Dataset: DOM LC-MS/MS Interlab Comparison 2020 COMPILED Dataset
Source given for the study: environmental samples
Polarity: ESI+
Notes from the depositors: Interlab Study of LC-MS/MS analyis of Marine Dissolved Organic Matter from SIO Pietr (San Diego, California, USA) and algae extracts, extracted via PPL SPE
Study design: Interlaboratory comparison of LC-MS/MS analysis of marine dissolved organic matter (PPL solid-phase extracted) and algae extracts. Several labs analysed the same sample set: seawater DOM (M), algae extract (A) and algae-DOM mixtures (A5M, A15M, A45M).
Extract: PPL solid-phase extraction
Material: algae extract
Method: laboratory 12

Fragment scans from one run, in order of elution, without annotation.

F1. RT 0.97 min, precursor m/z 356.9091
90.978 100
220.935 59
288.923 22

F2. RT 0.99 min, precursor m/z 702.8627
226.952 100
363.034 67
158.965 45
90.977 42
362.928 23
453.003 14
431.021 8
294.940 7
430.915 7
385.016 4
232.947 4

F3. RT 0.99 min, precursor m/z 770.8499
226.952 100
363.034 80
158.964 44
90.977 39
362.928 27
453.003 23
430.915 13
431.020 10
385.016 7
520.990 6
232.947 6
294.940 5
403.026 5
499.009 5
588.978 4
364.036 4
703.078 4
148.926 3

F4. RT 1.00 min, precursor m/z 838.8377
363.034 100
226.952 53
453.003 25
158.964 18
439.143 16
90.977 16
430.915 16
362.929 15
431.021 12
588.978 9
520.990 9
703.079 9
385.016 8
499.009 7
403.026 6
232.947 5
440.146 4
148.926 3
292.969 3
725.056 3

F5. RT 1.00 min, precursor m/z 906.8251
363.034 100
453.004 28
226.952 25
703.079 15
439.143 14
588.979 11
158.965 10
725.062 9
430.916 9
385.016 8
431.021 8
520.992 7
362.932 7
90.977 7
403.026 6
499.008 5
747.043 5
656.961 5
277.090 5
425.010 4
232.947 4
292.969 3
148.926 3
542.982 3

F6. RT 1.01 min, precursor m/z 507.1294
439.143 100
277.090 14
440.147 12

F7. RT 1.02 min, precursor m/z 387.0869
267.046 100
315.037 37
104.993 35
351.014 29
116.993 27
135.003 25
277.091 15
297.057 11
165.014 11
347.059 10
225.036 9
333.049 7
177.013 6
268.050 6
316.039 5
168.860 4
341.040 4
62.983 4
147.003 4
60.057 4
189.016 4
155.189 4
119.009 4
112.148 4
85.916 3
86.941 3
51.013 3
